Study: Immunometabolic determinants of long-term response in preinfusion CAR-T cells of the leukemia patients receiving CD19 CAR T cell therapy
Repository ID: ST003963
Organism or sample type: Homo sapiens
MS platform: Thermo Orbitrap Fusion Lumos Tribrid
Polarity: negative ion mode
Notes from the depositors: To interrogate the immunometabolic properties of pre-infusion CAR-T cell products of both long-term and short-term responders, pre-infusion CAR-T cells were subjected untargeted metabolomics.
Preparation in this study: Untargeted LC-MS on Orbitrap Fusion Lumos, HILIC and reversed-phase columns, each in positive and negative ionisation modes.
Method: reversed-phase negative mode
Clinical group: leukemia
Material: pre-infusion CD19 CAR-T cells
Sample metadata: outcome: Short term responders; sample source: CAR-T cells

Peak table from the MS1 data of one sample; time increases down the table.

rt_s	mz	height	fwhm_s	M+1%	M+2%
716	238.9318	2.5e5	5	-	-
716	401.9259	2.5e5	4	-	-
716	537.9013	2.0e5	4	-	-
716	469.9136	1.9e5	5	-	-
716	527.8720	1.0e5	3	-	-
716	459.8847	8.2e4	3	-	-
717	306.9195	2.3e5	4	-	-
717	442.8945	1.7e5	4	-	-
717	656.8857	1.4e5	3	-	-
717	374.9070	1.3e5	5	-	-
717	605.8884	1.3e5	4	-	-
717	102.9570	1.1e5	6	-	-
717	578.8691	1.0e5	4	-	-
717	400.9090	8.1e4	3	-	-
717	646.8571	8.0e4	3	-	-
717	520.9105	4.1e5	5	-	-
717	588.8982	2.9e5	4	-	-
717	510.8819	1.5e5	4	-	-
717	101.9339	1.3e5	8	-	-
717	536.8850	1.1e5	3	-	-
717	724.8738	9.5e4	4	-	-
717	468.8968	8.4e4	5	-	-
717	133.9239	7.9e4	7	-	-
717	265.0103	7.5e4	4	-	-
717	178.9939	6.6e4	5	-	-
717	673.8755	6.0e4	3	-	-
717	166.9937	5.8e4	6	-	-
717	183.9919	5.7e4	7	-	-
717	128.9287	5.4e4	8	-	-
718	248.9732	2.1e5	6	-	-
718	194.9068	1.4e5	6	-	-
718	629.0254	1.3e5	3	-	-
718	222.9997	1.2e5	7	-	-
718	601.0315	1.2e5	3	-	-
718	399.0264	9.3e4	3	-	-
718	619.0207	9.0e4	3	-	-
718	234.9841	8.8e4	3	-	-
718	201.0002	8.1e4	5	-	-
718	229.0095	8.0e4	5	-	-
718	367.0206	8.0e4	7	-	-
718	313.0104	7.2e4	5	-	-
718	419.0330	7.0e4	5	-	-
718	481.0304	6.9e4	6	-	-
718	198.9842	6.7e4	5	-	-
718	379.0208	6.7e4	6	-	-
718	561.0380	6.5e4	4	-	-
718	331.0212	6.5e4	5	-	-
718	299.0134	6.1e4	5	-	-
718	252.9910	5.9e4	5	-	-
718	191.1078	7.2e4	5	-	-
718	342.8734	6.4e4	3	-	-
718	113.9264	6.3e4	8	-	-
718	449.0237	5.9e4	5	-	-
718	171.0080	5.3e4	7	-	-
719	117.9288	2.8e5	9	-	-
719	145.9238	1.1e5	9	-	-
719	114.9342	1.0e5	16	-	-
719	118.9247	8.7e4	6	-	-
719	118.9270	6.3e4	8	-	-
719	367.9067	1.2e5	5	-	-
719	299.9194	1.1e5	6	-	-
720	425.0238	5.5e4	2	-	-
721	396.8914	1.8e5	4	-	-
721	464.8786	5.9e4	3	-	-
721	330.8995	7.3e4	5	-	-
722	226.9661	2.8e5	3	-	-
722	328.9041	1.8e5	4	-	-
722	294.9536	1.0e5	3	-	-
722	362.9414	8.1e4	2	-	-
722	398.8870	6.4e4	3	-	-
722	175.9686	5.1e4	3	-	-
722	130.9838	3.0e5	4	10	13
722	119.9077	1.8e5	7	-	-
722	260.9165	1.7e5	5	-	-
722	272.9593	1.2e5	3	-	-
722	378.9186	1.1e5	3	-	-
722	147.9472	7.5e4	5	-	-
722	130.9367	7.0e4	5	-	-
722	121.9048	6.9e4	6	-	-
722	165.8946	6.5e4	7	-	-
722	262.9117	6.3e4	5	-	-
722	136.8948	5.7e4	7	-	-
722	476.8340	5.4e4	4	-	-
722	442.8844	5.2e4	3	-	-
723	340.8597	3.5e5	3	-	-
723	342.8553	2.7e5	3	-	-
723	390.8744	2.7e5	4	-	-
723	102.9337	2.0e5	5	-	-
723	163.8977	1.9e5	7	-	-
723	308.9060	1.6e5	3	-	-
723	310.9313	1.5e5	4	-	-
723	458.8622	1.4e5	5	-	-
723	191.9468	1.3e5	5	-	-
723	538.8047	1.2e5	3	-	-
723	356.9242	1.1e5	2	-	-
723	436.8676	9.8e4	2	-	-
723	101.9416	8.1e4	4	-	-
723	104.9291	7.4e4	5	-	-
723	526.8495	6.3e4	5	-	-
723	408.8473	6.1e4	3	-	-
723	202.1220	5.6e4	6	-	-
723	324.8825	3.1e5	3	-	-
723	148.9191	2.8e5	5	-	-
723	372.9019	2.1e5	3	-	-
723	452.8451	1.9e5	3	-	-
723	164.9276	1.8e5	5	-	-
723	434.8722	1.7e5	2	-	-
723	178.9493	1.6e5	3	-	-
723	440.8891	1.4e5	4	-	-
723	520.8323	1.3e5	3	-	-
723	202.0517	1.3e5	6	-	-
723	118.9664	1.2e5	4	-	-
723	454.8406	1.1e5	3	-	-
723	177.9035	1.0e5	6	-	-
723	392.8701	1.0e5	3	-	-
723	189.9321	9.9e4	6	-	-
723	470.8174	9.5e4	3	-	-
723	418.8947	9.2e4	2	-	-
723	145.9420	8.8e4	4	-	-
723	202.0395	8.7e4	5	-	-
723	588.8197	8.4e4	2	-	-
723	201.9987	8.3e4	7	-	-
723	472.8131	8.2e4	3	-	-
723	202.1088	8.1e4	6	-	-
723	344.8514	8.0e4	3	-	-
723	319.8897	7.8e4	3	-	-
723	570.8466	7.6e4	3	-	-
723	193.9269	7.4e4	5	-	-
723	148.9393	6.9e4	3	-	-
723	540.8008	6.8e4	3	-	-
723	361.8901	6.2e4	3	-	-
723	246.8866	5.9e4	4	-	-
723	326.8797	5.8e4	3	-	-
723	508.8766	5.6e4	4	-	-
723	504.8554	5.4e4	3	-	-
723	500.2785	5.3e4	7	-	-
724	854.5920	2.9e5	6	58	25
724	320.8867	1.6e5	4	-	-
724	775.5978	1.3e5	6	45	-
724	502.8596	1.2e5	3	-	-
724	852.5758	1.1e5	6	48	-
724	828.5759	1.1e5	6	52	-
724	850.5612	1.0e5	5	62	-
724	338.8594	7.0e4	5	-	-
724	166.9246	6.2e4	5	-	-
724	832.6062	5.9e4	4	-	-
725	804.5746	2.0e5	6	46	13
725	747.5669	1.9e5	6	46	12
725	885.5507	1.4e5	6	61	-
725	362.8757	1.2e5	8	-	-
725	826.5610	1.2e5	6	57	-
725	154.9744	9.7e4	10	-	-
725	830.5917	9.5e4	6	58	-
725	480.3100	8.0e4	6	-	-
725	170.8713	6.0e4	8	-	-
725	180.8998	5.4e4	7	-	-
725	180.9737	2.8e5	13	-	-
725	187.9422	1.6e5	15	-	-
725	112.9994	1.5e5	22	-	-
725	230.9561	1.1e5	7	-	-
725	568.3623	7.3e4	7	-	-
725	170.8335	6.1e4	6	-	-
726	206.9720	1.9e5	18	-	-
726	256.9553	9.4e4	10	-	-
726	229.8746	5.9e4	20	-	-
727	134.8655	8.9e4	11	-	-
727	202.0476	8.1e4	4	-	-
728	132.8680	1.2e5	7	-	-
729	128.0355	1.2e5	30	-	-
731	117.9288	1.4e5	4	-	-
732	132.8680	9.3e4	2	-	-
733	202.0579	1.7e5	2	-	-
734	117.0195	8.0e4	56	-	-
735	201.6823	6.8e4	7	-	-
735	197.9641	5.3e4	16	-	-
736	127.8704	5.5e4	6	-	-
739	111.0201	7.5e4	18	-	-
739	121.0446	1.0e5	45	-	-
739	265.8511	6.4e4	19	-	-
740	201.6859	6.4e4	7	-	-
741	125.8733	2.1e5	6	-	-
742	219.8456	1.7e5	23	-	-
742	221.8425	1.0e5	25	-	-
742	257.8195	3.4e5	10	-	-
742	255.8225	3.2e5	10	-	-
742	217.8656	2.1e5	71	-	-
742	259.8164	1.2e5	9	-	-
742	189.8701	5.2e4	9	-	-
743	209.8338	3.6e5	6	-	-
743	215.8685	3.3e5	71	-	-
743	179.8412	2.8e5	5	3	86
743	157.8634	2.3e5	7	-	-
743	127.8705	1.7e5	5	-	-
743	164.8366	1.7e5	5	-	-
743	159.8605	1.4e5	7	-	-
743	163.8473	1.3e5	6	-	-
743	161.8503	1.2e5	7	-	-
743	119.9473	9.6e4	3	-	-
743	183.8350	7.6e4	5	-	-
743	203.8433	5.3e4	6	-	-
